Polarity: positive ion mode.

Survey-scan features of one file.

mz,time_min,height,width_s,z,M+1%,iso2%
700.545,16.50,5.2e1,2,-,-,-
575.526,16.50,3.5e1,7,-,-,-
600.535,16.50,3.3e1,7,-,-,-
560.503,16.50,3.0e1,4,-,-,-
480.437,16.50,2.6e1,4,-,-,-
559.492,16.50,2.5e1,6,-,-,-
634.613,16.51,6.5e1,3,-,-,-
630.581,16.51,5.5e1,7,-,-,-
623.615,16.51,5.2e1,12,-,-,-
593.579,16.51,4.3e1,7,-,-,-
146.983,16.51,3.4e1,5,-,-,-
541.539,16.51,2.7e1,3,-,-,-
646.622,16.52,5.7e1,22,-,-,-
609.596,16.52,4.7e1,5,-,-,-
565.534,16.52,4.5e1,5,-,-,-
677.658,16.52,3.1e1,5,-,-,-
732.729,16.52,2.7e1,3,-,-,-
362.923,16.52,2.1e1,5,-,-,-
419.298,16.52,2.0e1,4,-,-,-
661.487,16.52,8.3e1,4,-,-,-
273.166,16.52,4.8e1,5,-,-,-
523.493,16.52,2.7e1,5,-,-,-
611.510,16.52,2.6e1,8,-,-,-
583.402,16.52,2.4e1,3,-,-,-
638.655,16.53,4.7e1,7,-,-,-
579.563,16.53,4.6e1,13,-,-,-
692.694,16.53,3.9e1,5,-,-,-
642.582,16.53,3.9e1,4,-,-,-
229.141,16.53,3.5e1,16,-,-,-
661.637,16.53,3.1e1,4,-,-,-
627.543,16.53,2.9e1,3,-,-,-
594.591,16.54,7.7e1,13,-,-,-
648.640,16.54,6.8e1,6,-,-,-
603.558,16.54,5.5e1,10,-,-,-
441.305,16.54,3.8e1,5,-,-,-
716.691,16.54,3.3e1,14,-,-,-
498.490,16.54,2.9e1,4,-,-,-
443.324,16.54,2.1e1,6,-,-,-
617.455,16.55,7.7e1,4,-,-,-
610.614,16.55,5.6e1,13,-,-,-
591.556,16.55,4.4e1,33,-,-,-
702.684,16.55,3.8e1,7,-,-,-
618.450,16.55,3.1e1,4,-,-,-
338.337,16.55,2.2e1,6,-,-,-
699.641,16.55,2.0e1,4,-,-,-
554.550,16.56,5.1e1,6,-,-,-
671.610,16.56,2.8e1,5,-,-,-
496.483,16.56,2.7e1,7,-,-,-
641.561,16.56,2.6e1,3,-,-,-
514.522,16.56,2.3e1,12,-,-,-
562.529,16.57,5.2e1,14,-,-,-
672.642,16.57,4.5e1,6,-,-,-
663.651,16.57,3.7e1,7,-,-,-
537.504,16.57,3.2e1,15,-,-,-
700.665,16.57,2.7e1,6,-,-,-
556.575,16.57,2.5e1,4,-,-,-
568.574,16.57,8.1e1,30,-,-,-
652.653,16.57,5.0e1,7,-,-,-
605.562,16.57,4.3e1,6,-,-,-
692.676,16.57,3.9e1,6,-,-,-
654.601,16.57,3.4e1,5,-,-,-
634.621,16.58,7.3e1,3,-,-,-
642.592,16.58,3.3e1,7,-,-,-
612.639,16.58,2.7e1,5,-,-,-
630.591,16.59,5.1e1,8,-,-,-
605.572,16.59,5.0e1,11,-,-,-
666.687,16.59,4.6e1,4,-,-,-
674.645,16.59,4.4e1,5,-,-,-
688.662,16.59,3.9e1,11,-,-,-
600.545,16.59,2.9e1,3,-,-,-
102.127,16.59,2.9e1,43,-,-,-
742.725,16.59,2.0e1,4,-,-,-
621.603,16.60,4.6e1,14,-,-,-
574.527,16.60,4.1e1,6,-,-,-
619.576,16.60,4.0e1,4,-,-,-
522.498,16.60,3.6e1,9,-,-,-
615.548,16.60,2.7e1,5,-,-,-
430.913,16.60,2.6e1,6,-,-,-
338.347,16.60,2.2e1,4,-,-,-
589.538,16.61,4.1e1,14,-,-,-
635.619,16.61,4.0e1,4,-,-,-
548.513,16.61,3.7e1,4,-,-,-
586.533,16.61,3.2e1,4,-,-,-
684.613,16.61,3.0e1,5,-,-,-
508.468,16.61,2.8e1,7,-,-,-
655.590,16.61,2.4e1,8,-,-,-
585.503,16.61,2.2e1,4,-,-,-
633.603,16.62,4.5e1,8,-,-,-
579.553,16.62,4.2e1,5,-,-,-
647.617,16.62,4.1e1,11,-,-,-
560.513,16.62,3.7e1,8,-,-,-
614.557,16.62,3.7e1,8,-,-,-
146.979,16.62,3.7e1,4,-,-,-
546.492,16.62,3.3e1,28,-,-,-
510.501,16.62,2.4e1,4,-,-,-
527.523,16.62,2.1e1,6,-,-,-
596.598,16.63,6.8e1,10,-,-,-
512.507,16.63,4.0e1,8,-,-,-
661.628,16.63,3.1e1,6,-,-,-
601.529,16.63,2.9e1,5,-,-,-
215.123,16.63,2.9e1,11,-,-,-
683.616,16.63,2.2e1,6,-,-,-
265.958,16.63,5.3e1,5,-,-,-
657.599,16.63,2.4e1,6,-,-,-
471.327,16.63,2.2e1,6,-,-,-
399.312,16.63,2.1e1,9,-,-,-
714.676,16.63,2.1e1,10,-,-,-
662.650,16.64,6.1e1,8,-,-,-
637.633,16.64,3.7e1,4,-,-,-
553.538,16.64,3.1e1,4,-,-,-
675.654,16.64,2.7e1,6,-,-,-
650.643,16.65,5.9e1,8,-,-,-
167.034,16.65,5.1e1,4,-,-,-
570.595,16.65,2.4e1,4,-,-,-
436.345,16.66,5.5e1,5,-,-,-
547.490,16.66,3.0e1,4,-,-,-
638.647,16.67,4.7e1,6,-,-,-
609.615,16.67,3.9e1,4,-,-,-
558.493,16.67,2.2e1,7,-,-,-
783.573,16.68,5.6e1,4,1,54,-
660.634,16.68,5.1e1,6,-,-,-
650.655,16.68,4.9e1,5,-,-,-
371.314,16.68,4.2e1,4,-,-,-
524.515,16.68,3.6e1,6,-,-,-
572.498,16.68,2.3e1,7,-,-,-
589.533,16.68,3.2e1,12,-,-,-
506.462,16.68,2.5e1,12,-,-,-
696.645,16.68,2.4e1,3,-,-,-
443.335,16.68,2.3e1,6,-,-,-
719.713,16.68,2.1e1,5,-,-,-
604.576,16.69,5.9e1,6,-,-,-
616.568,16.69,4.6e1,6,-,-,-
565.548,16.69,4.1e1,6,-,-,-
690.672,16.69,3.6e1,4,-,-,-
673.639,16.69,2.8e1,5,-,-,-
728.683,16.69,2.6e1,5,-,-,-
667.589,16.69,2.2e1,9,-,-,-
186.146,16.69,2.0e1,11,-,-,-
621.441,16.69,2.0e1,3,-,-,-
602.562,16.70,4.5e1,6,-,-,-
549.510,16.70,2.7e1,3,-,-,-
496.477,16.70,2.4e1,4,-,-,-
544.468,16.70,2.1e1,4,-,-,-
648.626,16.71,6.5e1,13,-,-,-
688.645,16.71,4.7e1,6,-,-,-
706.690,16.71,4.1e1,4,-,-,-
540.548,16.71,4.1e1,8,-,-,-
659.612,16.71,3.1e1,4,-,-,-
760.722,16.71,2.4e1,7,-,-,-
569.580,16.71,2.4e1,6,-,-,-
748.713,16.71,2.3e1,3,-,-,-
571.499,16.71,2.3e1,8,-,-,-
689.671,16.71,2.2e1,6,-,-,-
226.951,16.72,5.5e1,16,-,-,-
702.677,16.72,4.4e1,6,-,-,-
642.589,16.72,4.1e1,5,-,-,-
670.605,16.72,2.9e1,3,-,-,-
146.982,16.72,2.7e1,5,-,-,-
436.335,16.72,2.5e1,6,-,-,-
671.626,16.72,2.3e1,10,-,-,-
538.528,16.73,5.2e1,7,-,-,-
565.541,16.73,3.6e1,15,-,-,-
215.126,16.73,3.2e1,5,-,-,-
618.583,16.73,6.6e1,13,-,-,-
624.628,16.73,5.6e1,18,-,-,-
635.599,16.73,3.9e1,3,-,-,-
651.654,16.73,3.9e1,9,-,-,-
158.961,16.73,3.6e1,4,-,-,-
563.528,16.73,3.4e1,10,-,-,-
553.548,16.73,3.0e1,5,-,-,-
622.611,16.74,6.5e1,7,-,-,-
676.656,16.74,5.3e1,3,-,-,-
574.523,16.74,4.2e1,5,-,-,-
579.554,16.74,4.2e1,12,-,-,-
647.616,16.74,4.1e1,15,-,-,-
939.592,16.74,3.2e1,3,-,-,-
665.669,16.74,3.0e1,8,-,-,-
586.529,16.74,2.9e1,7,-,-,-
561.502,16.74,2.4e1,3,-,-,-
646.611,16.75,5.7e1,5,-,-,-
674.641,16.75,5.4e1,4,-,-,-
605.567,16.75,5.0e1,5,-,-,-
593.569,16.75,4.9e1,19,-,-,-
577.541,16.75,4.3e1,22,-,-,-
645.594,16.75,4.3e1,9,-,-,-
553.532,16.75,3.6e1,4,-,-,-
718.707,16.75,3.4e1,4,-,-,-
720.711,16.75,3.2e1,9,-,-,-
608.612,16.76,9.0e1,5,1,41,-
590.560,16.76,6.9e1,6,-,-,-
552.536,16.76,5.7e1,3,-,-,-
581.567,16.76,5.1e1,6,-,-,-
656.600,16.76,3.7e1,12,-,-,-
587.522,16.76,2.9e1,10,-,-,-
596.605,16.77,7.0e1,9,-,-,-
430.909,16.77,2.9e1,8,-,-,-
144.984,16.78,6.2e1,10,-,-,-
609.601,16.78,6.1e1,17,-,-,-
672.625,16.78,4.6e1,15,-,-,-
702.686,16.78,3.3e1,6,-,-,-
